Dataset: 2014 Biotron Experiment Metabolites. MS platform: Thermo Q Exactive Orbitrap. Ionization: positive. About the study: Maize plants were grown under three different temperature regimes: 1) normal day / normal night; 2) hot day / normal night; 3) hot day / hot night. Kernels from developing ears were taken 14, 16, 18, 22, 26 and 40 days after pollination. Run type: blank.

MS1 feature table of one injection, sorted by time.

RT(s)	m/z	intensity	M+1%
1018	144.0770	5.0e4	-
1018	136.0760	4.4e4	-
1018	176.1394	4.3e4	-
1019	72.0816	5.0e5	-
1019	111.0669	2.7e5	-
1019	150.1027	1.4e5	-
1019	816.5768	1.2e5	-
1019	147.0917	1.0e5	-
1019	158.0965	7.1e4	-
1019	117.0663	6.3e4	-
1019	113.1078	8.1e4	-
1019	110.5222	2.3e5	-
1019	126.0775	1.0e5	-
1019	73.0768	7.1e4	-
1019	149.1076	5.4e4	-
1019	191.1293	4.4e4	-
1019	796.5251	4.1e4	-
1019	123.0532	4.0e4	-
1020	806.5665	4.6e5	-
1020	89.5072	2.0e5	-
1020	87.0559	1.6e5	-
1020	102.0919	1.3e5	-
1020	126.0665	1.1e5	-
1020	89.0716	9.8e4	-
1020	126.1280	9.0e4	-
1020	268.2637	4.1e4	-
1020	138.0663	3.2e5	-
1020	86.0971	2.4e5	-
1020	126.1028	1.7e5	-
1020	112.1126	1.5e5	-
1020	817.6248	1.5e5	-
1020	106.0399	1.1e5	-
1020	102.1283	8.8e4	-
1020	747.6083	6.3e4	-
1020	115.0952	5.5e4	-
1020	115.0870	2.9e5	-
1020	756.5540	1.8e5	-
1020	90.0557	1.6e5	-
1020	84.0814	1.1e5	-
1020	126.0778	1.1e5	-
1020	71.0612	9.1e4	-
1020	784.0772	8.9e4	-
1020	85.0403	7.0e4	-
1020	120.0812	6.7e4	-
1020	82.0489	4.6e4	-
1024	109.0765	6.4e4	-
1024	110.0717	4.9e4	-
1026	192.1008	8.3e4	-
1026	113.0715	4.6e5	5
1026	178.1085	3.9e4	-
1027	110.0718	2.3e5	-
1027	161.0949	4.3e4	-
1027	137.0824	1.6e5	-
1027	151.0742	1.0e5	-
1027	115.0507	1.4e5	-
1027	189.1138	7.7e4	-
1027	101.0716	7.7e4	-
1027	82.0425	6.5e4	-
1027	122.0843	5.7e4	-
1027	207.1197	4.3e4	-
1028	97.0767	3.5e5	5
1028	96.0563	3.0e5	-
1028	74.0609	1.9e5	-
1028	73.0531	1.1e5	-
1028	72.0452	6.0e4	-
1028	104.0374	4.9e4	-
1028	88.0764	4.3e4	-
1028	229.1324	4.6e5	13
1028	109.0764	3.4e5	7
1028	98.0720	2.4e5	4
1028	110.0480	1.6e5	-
1028	112.0830	6.6e4	-
1028	191.0929	4.8e4	-
1028	206.1165	4.0e5	-
1028	197.1035	3.9e5	-
1028	166.0978	1.6e5	-
1028	215.1169	1.4e5	-
1028	178.1126	1.0e5	-
1028	150.1028	7.0e4	-
1028	151.0980	6.5e4	-
1028	248.1141	5.8e4	-
1028	176.1693	5.7e4	-
1028	100.0638	5.0e4	-
1028	188.0930	4.9e4	-
1028	111.0670	4.9e4	-
1028	150.0903	4.6e4	-
1028	151.1107	4.0e4	-
1029	96.0689	1.9e5	-
1029	434.2303	1.1e5	37
1029	138.1029	7.6e4	-
1029	162.0899	6.8e4	-
1029	114.0918	5.6e4	-
1029	123.0668	5.4e4	-
1029	123.1151	4.6e4	-
1029	160.0746	4.5e4	-
1029	121.0513	4.4e4	-
1029	122.0674	4.1e4	-
1029	203.1059	4.0e4	-
1029	243.1356	3.9e5	13
1029	109.0656	1.5e5	-
1029	175.0876	1.2e5	-
1029	159.0668	1.1e5	-
1029	118.0529	8.7e4	-
1029	90.0557	8.5e4	-
1029	97.0641	8.4e4	-
1029	166.0852	6.9e4	-
1029	85.0767	6.0e4	-
1029	168.0905	8.2e4	-
1029	225.0983	6.1e4	-
1029	154.0975	3.9e4	-
1030	121.0532	6.2e4	-
1030	135.1166	4.3e4	-
1030	196.1196	4.1e4	-
1030	150.0664	5.1e5	-
1030	134.0675	5.0e5	-
1030	125.0825	4.5e5	3
1030	96.0563	3.7e5	-
1030	220.1196	3.4e5	8
1030	177.1034	3.4e5	-
1030	148.0872	3.1e5	-
1030	135.0375	2.9e5	-
1030	137.0822	2.7e5	-
1030	180.0904	1.8e5	-
1030	166.0613	1.8e5	-
1030	153.1276	1.3e5	-
1030	141.0659	1.3e5	-
1030	161.0277	1.1e5	-
1030	120.0686	1.1e5	-
1030	126.0426	1.0e5	-
1030	137.0948	9.6e4	-
1030	80.0503	9.3e4	-
1030	121.0764	9.2e4	-
1030	165.0898	8.7e4	-
1030	104.0375	8.2e4	-
1030	216.1246	8.2e4	-
1030	82.0425	8.1e4	-
1030	97.0291	5.8e4	-
1030	154.0867	5.8e4	-
1030	136.0619	5.8e4	-
1030	87.0560	5.3e4	-
1030	109.0594	4.8e4	-
1030	325.3097	4.7e4	-
1030	96.0451	4.7e4	-
1030	199.0855	4.5e4	-
1031	135.1203	2.4e5	-
1031	149.1298	1.2e5	-
1031	161.1360	9.8e4	-
1031	83.0373	6.4e4	-
1031	110.0754	4.5e4	-
1031	164.1059	4.3e4	-
1031	165.0773	5.0e4	-
1031	163.0854	6.5e4	-
1032	145.0611	3.9e4	-
1032	135.0751	3.3e5	-
1033	149.0341	1.5e5	-
1033	149.0627	1.2e5	-
1033	107.0321	7.7e4	-
1033	85.0529	5.7e4	-
1033	108.0394	5.4e4	-
1033	112.0511	1.0e5	-
1034	125.0825	2.6e5	-
1034	161.0769	2.2e5	-
1034	135.0455	1.5e5	-
1034	127.0700	7.5e4	-
1034	165.0773	6.8e4	-
1034	123.0655	5.6e4	-
1034	154.0975	5.2e4	-
1034	176.0457	4.7e4	-
1034	177.0772	4.5e4	-
1034	96.0597	4.4e4	-
1034	151.1482	4.0e4	-
1034	151.0697	4.0e4	-
1034	135.1132	1.2e5	-
1034	85.0528	8.8e4	-
1034	81.0649	6.1e4	-
1034	176.1677	5.6e4	-
1035	135.1214	4.1e5	9
1035	161.1371	1.9e5	-
1035	121.0532	1.4e5	-
1035	144.0558	4.1e4	-
1035	190.0851	4.1e4	-
1035	104.0374	1.3e5	-
1035	167.1121	3.9e4	-
1035	135.1115	1.3e5	-
1035	99.0809	8.0e4	-
1035	121.0512	5.3e4	-
1035	123.0629	4.6e4	-
1035	123.0945	4.3e4	-
1036	135.0377	4.0e5	-
1036	127.0757	6.9e4	-
1036	118.0529	1.9e5	-
1036	141.0912	7.4e4	-
1036	111.1174	6.3e4	-
1038	135.0961	2.8e5	-
1038	99.0810	8.3e4	-
1038	161.0399	6.7e4	-
1038	120.0915	5.2e4	-
1038	199.1695	4.0e4	-
1038	149.0775	2.1e5	-
1038	125.0825	1.4e5	-
